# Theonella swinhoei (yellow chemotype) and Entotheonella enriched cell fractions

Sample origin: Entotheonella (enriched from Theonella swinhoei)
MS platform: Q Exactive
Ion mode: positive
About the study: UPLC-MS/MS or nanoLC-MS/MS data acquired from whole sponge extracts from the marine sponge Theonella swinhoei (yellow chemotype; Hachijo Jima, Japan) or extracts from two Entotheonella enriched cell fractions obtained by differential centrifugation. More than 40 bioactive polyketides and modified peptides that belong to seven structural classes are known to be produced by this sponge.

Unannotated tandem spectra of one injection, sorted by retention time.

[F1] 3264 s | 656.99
- 157.1224=65
- 175.1329=162
- 227.2003=117
- 233.1747=65
- 255.2315=47
- 432.3680=999
- 433.3714=291
- 434.3755=48

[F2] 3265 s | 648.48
- 184.0729=92
- 233.1747=764
- 234.1773=89
- 251.1846=71
- 264.2691=87
- 291.2162=195
- 309.2279=192
- 368.3893=176
- 465.3317=155
- 479.2697=181
- 535.3345=999
- 536.3395=496
- 646.3984=128
- 646.4910=489

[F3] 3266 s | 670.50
- 149.0234=52
- 432.3680=999
- 433.3712=275
- 446.3840=80

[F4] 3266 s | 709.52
- 162.1124=333
- 236.1492=81
- 266.2840=90
- 278.2840=999
- 279.2873=204
- 336.3256=160
- 352.3207=116
- 380.3154=98
- 472.3632=86
- 474.3792=94
- 604.5663=164
- 647.6448=111
- 691.6343=285
- 692.6376=159

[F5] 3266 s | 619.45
- 175.1329=999
- 176.1369=88
- 233.1747=440
- 234.1779=74
- 239.1084=104
- 239.1485=173
- 251.1847=93
- 291.2167=75
- 367.2686=84
- 447.2932=85
- 505.3320=115
- 563.3775=77
- 574.5552=115
- 617.1382=106

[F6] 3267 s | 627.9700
- 133.0861=58
- 149.0233=306
- 157.1223=252
- 159.1381=59
- 175.1328=544
- 227.2005=999
- 228.2037=132
- 233.1742=181
- 285.2785=647
- 286.2817=232
- 313.2730=68
- 313.3098=69
- 355.0695=51
- 413.2643=58

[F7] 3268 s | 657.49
- 157.1224=113
- 175.1330=240
- 227.2005=340
- 233.1745=99
- 255.2318=235
- 283.2628=226
- 432.3682=999
- 433.3716=306
- 434.3746=56
- 446.3833=54
- 516.5156=42

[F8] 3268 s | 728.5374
- 157.1223=69
- 162.1125=78
- 175.1329=172
- 184.0734=999
- 223.0634=53
- 227.2004=63
- 233.1745=80
- 278.2839=63
- 309.2782=45
- 413.2659=48
- 414.2691=57
- 708.6329=120
- 709.6357=57
- 726.6364=65

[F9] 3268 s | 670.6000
- 149.0233=57
- 432.3680=999
- 433.3712=284
- 446.3835=107
- 670.5977=478

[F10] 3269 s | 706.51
- 157.1223=143
- 162.1124=181
- 175.1329=347
- 184.0733=730
- 227.2003=128
- 233.1744=118
- 278.2841=217
- 290.2839=370
- 563.5035=361
- 564.5057=202
- 565.5162=240
- 566.5233=131
- 689.6202=171
- 704.4572=999

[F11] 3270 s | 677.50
- 173.1325=572
- 175.1332=125
- 177.1638=598
- 189.1638=251
- 227.2001=193
- 255.2318=149
- 259.2419=999
- 260.2451=143
- 283.2628=200
- 357.2420=599
- 358.2454=105
- 361.2738=141
- 537.4882=271
- 538.4915=113

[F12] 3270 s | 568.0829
- 157.1224=69
- 175.1330=135
- 227.2004=219
- 250.2527=72
- 252.2686=229
- 264.2683=859
- 265.2719=175
- 266.2840=289
- 278.2839=999
- 279.2875=204
- 282.2790=99
- 290.2838=95
- 296.2946=115
- 493.4349=162

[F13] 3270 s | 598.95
- 251.1855=239
- 278.2833=344
- 287.0078=344
- 291.2168=342
- 296.2940=696
- 311.2944=294
- 314.3042=334
- 357.0673=375
- 359.0660=227
- 367.2681=277
- 413.2672=312
- 505.3354=222
- 564.5326=377
- 582.5462=999

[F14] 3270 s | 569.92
- 149.0235=67
- 157.1223=120
- 175.1329=222
- 227.2004=249
- 252.2682=228
- 264.2683=833
- 265.2718=178
- 266.2838=269
- 267.2875=69
- 278.2839=999
- 279.2875=242
- 282.2788=87
- 296.2940=106
- 493.4307=72

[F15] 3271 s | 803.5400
- 175.1330=48
- 184.0734=77
- 189.0158=46
- 301.1408=264
- 302.1441=48
- 413.2661=999
- 414.2692=268
- 801.6071=117

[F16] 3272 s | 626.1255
- 133.0861=45
- 149.0234=414
- 157.1222=269
- 159.1379=68
- 167.0340=67
- 175.1329=643
- 227.2004=999
- 233.1746=251
- 285.0085=49
- 285.2790=140
- 299.0614=53
- 313.2733=70
- 355.0703=62
- 621.4161=44

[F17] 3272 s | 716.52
- 149.0233=341
- 157.1222=140
- 175.1329=390
- 184.0733=999
- 227.2004=373
- 233.1746=168
- 236.1491=120
- 474.3779=76
- 475.3820=189
- 476.3857=140
- 575.5029=246
- 576.5067=125
- 713.6117=103
- 714.6160=312

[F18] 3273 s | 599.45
- 149.0234=158
- 157.1224=437
- 175.1330=999
- 176.1366=95
- 227.2005=127
- 233.1747=368
- 278.2842=187
- 296.2946=351
- 309.2777=195
- 314.3053=132
- 413.2659=98
- 447.2928=133
- 505.3340=111
- 563.3769=117

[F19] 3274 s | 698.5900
- 236.1492=530
- 237.1521=71
- 442.3528=293
- 443.3565=97
- 456.3681=289
- 457.3709=91
- 460.3633=793
- 461.3676=256
- 472.3632=84
- 474.3786=680
- 475.3817=216
- 696.5748=102
- 698.5924=999

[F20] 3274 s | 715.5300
- 149.0233=283
- 175.1329=296
- 184.0734=163
- 227.2004=224
- 236.1491=490
- 237.1526=171
- 456.3680=227
- 457.3712=304
- 474.3784=471
- 475.3819=767
- 476.3843=215
- 489.3971=154
- 575.5034=249
- 713.6122=999

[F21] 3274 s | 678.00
- 173.1326=679
- 175.1331=88
- 177.1638=678
- 189.1638=270
- 227.2006=187
- 259.2419=999
- 260.2453=176
- 283.2630=203
- 357.2421=648
- 358.2457=147
- 361.2734=178
- 537.4880=203
- 538.4905=91
- 643.4713=121

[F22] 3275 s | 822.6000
- 115.0757=109
- 117.0913=119
- 125.0000=53
- 144.1748=64
- 149.0233=72
- 175.1331=59
- 184.0734=999
- 185.0770=54
- 711.3865=67

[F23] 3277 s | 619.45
- 133.0861=188
- 149.0235=134
- 157.1223=503
- 175.1329=999
- 176.1361=102
- 233.1747=353
- 291.2163=98
- 309.2785=177
- 310.2817=87
- 389.2491=102
- 447.2911=94
- 505.3351=85
- 563.3802=116
- 574.5541=84

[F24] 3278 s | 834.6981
- 59.0500=75
- 71.0863=151
- 81.0705=41
- 95.0862=41
- 149.0234=999
- 150.0269=88
- 167.0340=125

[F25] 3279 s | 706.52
- 157.1217=113
- 175.1329=248
- 184.0734=485
- 185.0765=51
- 227.2002=48
- 233.1748=101
- 278.2830=53
- 282.2785=54
- 290.2836=122
- 551.5012=54
- 563.5031=299
- 564.5066=177
- 565.5162=108
- 704.4568=999

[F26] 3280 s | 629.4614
- 175.1330=749
- 176.1360=75
- 227.2005=999
- 228.2043=146
- 233.1745=348
- 291.2154=93
- 413.2661=208
- 621.4186=61
- 622.4228=68

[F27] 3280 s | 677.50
- 173.1326=571
- 175.1332=87
- 177.1638=659
- 178.1673=63
- 189.1638=265
- 227.2006=163
- 259.2419=999
- 260.2452=130
- 283.2629=186
- 357.2421=581
- 358.2457=104
- 361.2737=156
- 537.4872=94
- 643.4732=123

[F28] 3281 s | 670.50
- 432.3683=435
- 433.3716=120
- 446.3839=999
- 447.3872=293

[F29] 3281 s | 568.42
- 157.1223=48
- 175.1331=86
- 227.2004=133
- 252.2683=227
- 264.2684=791
- 265.2719=177
- 266.2840=283
- 267.2876=62
- 278.2840=999
- 279.2875=227
- 282.2791=83
- 296.2945=103

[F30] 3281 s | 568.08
- 157.1222=51
- 175.1329=93
- 227.2002=125
- 252.2684=220
- 264.2684=767
- 265.2718=170
- 266.2840=267
- 267.2875=54
- 278.2840=999
- 279.2875=208
- 282.2790=74
- 296.2945=98

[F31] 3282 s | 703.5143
- 149.0234=99
- 157.1223=110
- 175.1330=246
- 184.0734=591
- 227.2006=999
- 228.2041=149
- 233.1744=100
- 290.2845=79
- 309.2787=896
- 310.2818=226
- 563.5038=867
- 564.5065=343
- 575.3304=94
- 701.6035=125

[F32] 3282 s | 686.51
- 149.0235=414
- 157.1223=184
- 175.1330=389
- 227.2006=657
- 236.1492=153
- 285.0095=151
- 309.2788=564
- 359.0284=234
- 432.3687=257
- 446.3841=999
- 447.3874=372
- 460.3627=354
- 684.4673=509
- 684.6067=601

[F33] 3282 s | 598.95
- 149.0234=237
- 157.1224=483
- 175.1330=999
- 227.2007=164
- 233.1746=348
- 278.2841=242
- 296.2945=440
- 309.2784=436
- 314.3054=186
- 413.2661=159
- 447.2940=135
- 505.3358=132
- 563.3766=133
- 582.5467=130

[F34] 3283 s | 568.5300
- 175.1329=60
- 227.2006=84
- 252.2685=208
- 253.2717=44
- 264.2685=780
- 265.2720=164
- 266.2841=279
- 267.2876=58
- 278.2840=999
- 279.2877=211
- 282.2791=100
- 296.2943=103

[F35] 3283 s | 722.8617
- 157.1224=96
- 162.1125=94
- 175.1331=237
- 184.0735=999
- 185.0769=107
- 233.1747=99
- 236.1492=108
- 278.2841=95
- 292.2997=63
- 297.2577=96
- 413.2658=95
- 472.3636=66
- 474.3787=90
- 486.3793=128

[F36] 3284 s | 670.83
- 432.3681=191
- 433.3712=54
- 446.3838=999
- 447.3871=300
- 448.3902=46

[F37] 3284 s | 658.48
- 227.2005=999
- 228.2038=148
- 233.1747=444
- 257.2260=183
- 264.2681=131
- 283.2629=867
- 357.2423=134
- 432.3681=563
- 433.3717=187
- 447.2928=147
- 505.3335=154
- 516.5133=258
- 621.4177=155
- 656.5833=375

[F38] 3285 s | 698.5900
- 236.1490=509
- 237.1529=56
- 442.3519=323
- 443.3546=112
- 456.3677=268
- 457.3713=78
- 460.3628=779
- 461.3669=254
- 472.3633=33
- 474.3790=749
- 475.3822=230
- 476.3861=33
- 698.5928=999

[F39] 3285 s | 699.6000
- 236.1491=761
- 237.1525=94
- 442.3529=413
- 443.3558=160
- 444.3596=46
- 456.3681=331
- 457.3728=132
- 460.3630=999
- 461.3655=331
- 462.3687=77
- 474.3787=848
- 475.3823=331
- 476.3837=74
- 699.5959=716

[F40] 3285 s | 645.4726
- 135.1169=604
- 157.1223=161
- 173.1325=999
- 174.1359=207
- 175.1328=301
- 259.2417=559
- 260.2455=166
- 357.2420=465
- 358.2452=235
- 385.2368=523
- 386.2404=238
- 535.3336=432
- 643.4716=620
- 645.4818=277

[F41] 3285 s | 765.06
- 175.1330=232
- 184.0734=999
- 185.0770=114
- 233.1749=93
- 577.5196=213

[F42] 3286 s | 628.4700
- 149.0233=352
- 157.1222=229
- 159.1382=55
- 167.0339=55
- 175.1329=505
- 227.2005=999
- 228.2041=150
- 233.1745=167
- 285.0098=56
- 313.2736=73

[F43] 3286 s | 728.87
- 184.0734=335
- 236.1491=324
- 270.2789=206
- 278.2838=200
- 296.2945=166
- 456.3683=175
- 470.3842=142
- 474.3786=457
- 475.3822=196
- 488.3948=273
- 489.3969=137
- 548.5402=999
- 549.5437=452
- 726.6240=466

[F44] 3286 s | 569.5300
- 157.1224=57
- 175.1330=105
- 227.2004=131
- 252.2684=189
- 264.2685=695
- 265.2719=190
- 266.2840=277
- 267.2874=61
- 278.2840=999
- 279.2873=236
- 282.2790=72
- 296.2946=97

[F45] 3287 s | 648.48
- 233.1747=494
- 291.2159=111
- 367.2678=80
- 368.3886=819
- 369.3922=177
- 465.3286=128
- 479.2726=119
- 522.5244=68
- 535.3344=999
- 536.3373=465
- 537.3402=113
- 591.3928=87
- 646.3979=110
- 646.4921=195

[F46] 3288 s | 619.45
- 175.1330=999
- 176.1361=94
- 191.1791=81
- 233.1743=362
- 239.1060=103
- 291.2161=96
- 309.2773=131
- 310.2802=81
- 341.3040=74
- 447.2912=74
- 509.2800=179
- 563.3774=66
- 574.5587=74
- 600.5702=93

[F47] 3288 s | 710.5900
- 162.1125=111
- 236.1491=311
- 278.2840=298
- 279.2876=75
- 336.3257=52
- 442.3521=44
- 456.3681=405
- 460.3629=113
- 474.3788=999
- 488.3940=46
- 604.5684=43
- 691.6362=72
- 710.5869=84

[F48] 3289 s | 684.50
- 175.1329=49
- 359.0274=59
- 446.3839=999
- 447.3872=297
- 460.3630=54

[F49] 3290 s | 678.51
- 173.1326=796
- 174.1358=97
- 177.1638=671
- 178.1670=92
- 189.1638=310
- 255.2106=100
- 259.2420=999
- 260.2450=202
- 357.2422=726
- 358.2451=149
- 361.2736=145
- 363.2886=94
- 643.4722=112
- 644.4774=74

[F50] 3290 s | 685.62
- 149.0234=41
- 175.1329=47
- 446.3839=999
- 447.3872=335
- 448.3902=56
- 683.4647=146
- 685.6158=275

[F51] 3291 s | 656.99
- 149.0235=91
- 157.1223=442
- 173.1327=151
- 175.1330=999
- 176.1365=102
- 227.2005=594
- 228.2042=92
- 233.1745=404
- 357.2412=97
- 432.3683=292
- 447.2928=122
- 505.3340=98
- 563.3762=114
- 621.4170=101

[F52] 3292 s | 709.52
- 162.1125=345
- 236.1491=170
- 266.2844=107
- 278.2840=999
- 279.2875=221
- 336.3261=154
- 352.3208=125
- 380.3162=98
- 442.3528=120
- 460.3630=324
- 486.3789=218
- 604.5664=190
- 691.6344=287
- 692.6385=153

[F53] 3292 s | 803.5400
- 184.0734=280
- 189.0159=43
- 301.1408=284
- 302.1443=47
- 413.2661=999
- 414.2693=277

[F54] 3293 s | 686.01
- 446.3839=999
- 447.3872=345
- 448.3903=65
- 683.4650=54
- 684.4719=63

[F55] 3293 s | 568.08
- 157.1223=43
- 175.1330=74
- 227.2005=103
- 252.2684=211
- 253.2718=41
- 264.2684=724
- 265.2719=148
- 266.2839=266
- 267.2876=57
- 278.2840=999
- 279.2874=209
- 282.2788=78
- 296.2943=115

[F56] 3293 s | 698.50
- 236.1492=618
- 237.1524=62
- 442.3528=356
- 443.3559=125
- 456.3683=403
- 457.3723=106
- 458.3794=47
- 460.3630=999
- 461.3660=310
- 474.3790=953
- 475.3825=287

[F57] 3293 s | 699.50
- 162.1124=42
- 236.1491=719
- 237.1521=76
- 442.3526=416
- 443.3568=146
- 456.3682=453
- 457.3714=145
- 460.3629=999
- 461.3662=355
- 462.3678=61
- 474.3789=955
- 475.3818=332
- 476.3865=54

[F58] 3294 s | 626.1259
- 133.0860=42
- 149.0235=388
- 157.1222=302
- 167.0339=46
- 175.1329=741
- 227.2005=999
- 233.1752=285
- 285.0087=87
- 291.2166=40
- 309.2249=41
- 355.0710=83

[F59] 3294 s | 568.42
- 157.1225=41
- 175.1330=73
- 227.2005=115
- 252.2687=191
- 253.2721=42
- 264.2686=719
- 265.2720=155
- 266.2841=274
- 267.2875=67
- 278.2842=999
- 279.2877=224
- 282.2792=83
- 296.2949=107

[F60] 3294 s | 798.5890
- 57.0708=90
- 59.0500=139
- 71.0863=156
- 149.0234=999
- 150.0267=79
- 167.0339=112

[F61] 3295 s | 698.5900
- 236.1491=477
- 237.1525=55
- 442.3521=344
- 443.3568=89
- 456.3678=303
- 457.3719=93
- 458.3801=33
- 460.3629=789
- 461.3661=246
- 474.3788=777
- 475.3820=237
- 698.5923=999

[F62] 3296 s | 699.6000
- 236.1492=674
- 237.1520=77
- 442.3524=410
- 443.3563=127
- 456.3684=412
- 457.3714=139
- 460.3630=999
- 461.3664=332
- 462.3695=59
- 474.3788=963
- 475.3818=350
- 476.3838=62
- 699.5961=658

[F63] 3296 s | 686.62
- 446.3837=999
- 447.3870=353
- 448.3894=75
- 684.6129=394
- 686.6191=90

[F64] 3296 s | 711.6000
- 162.1124=100
- 236.1492=387
- 278.2840=224
- 279.2878=60
- 442.3516=62
- 456.3683=409
- 457.3714=87
- 460.3630=160
- 461.3658=55
- 474.3787=999
- 475.3819=232
- 486.3793=88
- 691.6359=56
- 711.5947=102

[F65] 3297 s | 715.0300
- 149.0235=56
- 175.1328=60
- 227.2003=47
- 236.1492=468
- 237.1528=74
- 456.3678=427
- 457.3715=190
- 474.3788=999
- 475.3820=481
- 476.3842=94
- 712.6080=588

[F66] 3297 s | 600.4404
- 175.1330=999
- 233.1745=389
- 278.2841=359
- 296.2946=632
- 311.2943=446
- 312.2976=171
- 314.3044=239
- 389.2505=178
- 413.2674=223
- 447.2934=208
- 505.3341=187
- 563.3751=196
- 564.5358=150
- 582.5452=288

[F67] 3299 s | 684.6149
- 57.0344=50
- 59.0500=250
- 87.0447=45
- 144.1018=49
- 162.1128=43
- 446.3839=999
- 447.3871=304
- 448.3898=45
- 684.6125=61

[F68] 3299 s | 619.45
- 175.1330=999
- 233.1745=497
- 239.1061=90
- 291.2166=85
- 309.2275=95
- 327.0790=102
- 383.1414=212
- 447.2936=100
- 453.2178=154
- 505.3348=97
- 509.2818=503
- 563.3817=128
- 565.3420=166
- 600.5709=100

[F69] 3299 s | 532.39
- 157.1223=236
- 175.1330=429
- 177.0882=203
- 225.0427=433
- 239.0948=651
- 285.2418=381
- 299.0614=285
- 301.1414=246
- 381.7994=203
- 413.2667=999
- 414.2708=312
- 426.7972=336
- 495.4397=400
- 496.4436=213

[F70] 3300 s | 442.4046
- 67.0550=213
- 69.0707=545
- 81.0705=999
- 83.0862=171
- 93.0705=266
- 95.0861=814
- 107.0859=371
- 109.1016=669
- 121.1015=347
- 123.1171=271
- 135.1170=292
- 137.0962=176
- 147.1170=218
- 149.1327=208

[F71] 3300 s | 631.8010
- 133.0863=93
- 149.0235=371
- 157.1224=416
- 159.1379=94
- 175.1330=999
- 176.1365=98
- 227.2000=97
- 228.2038=92
- 233.1747=403
- 251.1853=70
- 291.2139=68
- 447.2922=79
- 527.3849=74
- 528.3919=84

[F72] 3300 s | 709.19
- 162.1124=362
- 236.1491=353
- 278.2839=999
- 279.2875=174
- 336.3254=144
- 352.3206=121
- 442.3523=273
- 460.3628=765
- 461.3664=134
- 468.3684=232
- 486.3788=479
- 604.5664=195
- 691.6343=299
- 692.6397=160

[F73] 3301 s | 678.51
- 173.1325=867
- 174.1358=68
- 177.1638=701
- 178.1671=103
- 189.1638=290
- 255.2103=132
- 259.2419=999
- 260.2455=217
- 261.2574=124
- 357.2423=698
- 358.2457=163
- 361.2730=149
- 363.2888=142
- 643.4756=114

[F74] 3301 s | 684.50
- 446.3837=999
- 447.3869=276

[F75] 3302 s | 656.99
- 149.0233=101
- 157.1223=478
- 159.1379=109
- 173.1327=222
- 175.1329=999
- 176.1361=98
- 227.2005=555
- 233.1746=491
- 257.2263=148
- 357.2435=115
- 432.3670=152
- 447.2911=93
- 563.3768=103
- 621.4162=96

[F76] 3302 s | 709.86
- 162.1125=336
- 236.1491=512
- 278.2840=937
- 279.2875=194
- 336.3257=160
- 442.3524=357
- 460.3630=999
- 461.3660=251
- 468.3680=282
- 486.3788=691
- 487.3824=189
- 604.5675=175
- 691.6335=266
- 692.6371=134

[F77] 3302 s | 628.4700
- 149.0233=404
- 157.1223=242
- 175.1329=566
- 176.1361=73
- 227.2005=999
- 228.2041=166
- 233.1751=213
- 471.3253=87
- 499.3212=102
- 527.3882=257
- 528.3938=78
- 555.3829=72
- 611.4453=209
- 612.4465=81

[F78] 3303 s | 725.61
- 162.1125=60
- 175.1329=62
- 236.1491=481
- 456.3683=353
- 457.3714=121
- 468.3683=207
- 469.3711=85
- 474.3787=999
- 475.3819=346
- 476.3849=63
- 486.3786=398
- 487.3821=143
- 488.3925=118
- 725.6121=593

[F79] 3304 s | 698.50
- 149.0233=50
- 175.1331=63
- 236.1492=628
- 237.1526=63
- 413.2671=50
- 442.3525=367
- 443.3575=92
- 446.3851=119
- 456.3681=395
- 457.3725=127
- 460.3629=824
- 461.3660=240
- 474.3788=999
- 475.3820=318

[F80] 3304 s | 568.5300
- 175.1330=69
- 227.2004=108
- 252.2685=133
- 264.2684=519
- 265.2719=110
- 266.2839=263
- 267.2873=62
- 278.2840=999
- 279.2874=215
- 282.2787=59
- 296.2944=107

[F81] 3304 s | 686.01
- 446.3836=999
- 447.3867=338
- 448.3899=65

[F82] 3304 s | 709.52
- 162.1124=279
- 236.1491=427
- 278.2839=753
- 279.2871=154
- 336.3257=126
- 442.3523=359
- 460.3628=999
- 461.3663=231
- 468.3680=281
- 486.3786=616
- 487.3817=152
- 604.5669=126
- 691.6338=236
- 692.6367=106

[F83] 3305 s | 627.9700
- 149.0233=342
- 157.1223=281
- 175.1329=528
- 176.1360=58
- 227.2004=999
- 228.2036=130
- 233.1745=186
- 443.2589=71
- 471.3233=65
- 499.3194=95
- 527.3884=193
- 555.3882=65
- 611.4455=224
- 621.4165=57

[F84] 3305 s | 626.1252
- 133.0860=60
- 149.0234=436
- 157.1223=312
- 159.1378=64
- 167.0338=56
- 175.1330=600
- 176.1363=57
- 227.2005=999
- 233.1745=245
- 277.2165=112
- 291.2151=49
- 299.0611=72
- 313.2728=87
- 355.0689=61

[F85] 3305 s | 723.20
- 162.1124=40
- 175.1330=70
- 184.0733=184
- 236.1491=349
- 456.3681=333
- 457.3718=47
- 468.3681=236
- 474.3787=999
- 475.3820=153
- 486.3787=440
- 487.3830=61

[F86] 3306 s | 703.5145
- 149.0268=112
- 157.1257=146
- 175.1364=358
- 177.1673=62
- 184.0768=388
- 227.2043=150
- 233.1748=134
- 290.2843=62
- 297.2574=185
- 309.2790=70
- 361.2737=96
- 563.5034=999
- 564.5067=428
- 701.6010=77

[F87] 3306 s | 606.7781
- 133.0861=150
- 149.0233=165
- 157.1224=470
- 159.1380=55
- 175.1329=999
- 176.1363=95
- 225.0423=49
- 233.1745=390
- 251.1836=45
- 285.2432=44
- 291.2162=93
- 294.2784=160
- 309.2774=46
- 439.1483=126

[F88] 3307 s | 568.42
- 157.1225=57
- 175.1330=112
- 227.2005=151
- 252.2685=137
- 264.2685=518
- 265.2721=114
- 266.2841=287
- 267.2874=57
- 278.2841=999
- 279.2875=212
- 282.2787=50
- 296.2945=115

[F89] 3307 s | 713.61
- 149.0234=121
- 175.1330=122
- 236.1492=584
- 237.1529=107
- 442.3519=97
- 456.3682=447
- 457.3714=155
- 460.3628=190
- 461.3660=254
- 474.3787=999
- 475.3824=369
- 487.3825=172
- 711.5955=457
- 713.6112=463

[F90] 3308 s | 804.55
- 175.1330=55
- 184.0734=920
- 189.0159=47
- 301.1408=286
- 302.1441=58
- 413.2661=999
- 414.2692=317
- 415.2719=50

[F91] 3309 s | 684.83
- 446.3839=999
- 447.3872=307
- 448.3904=48
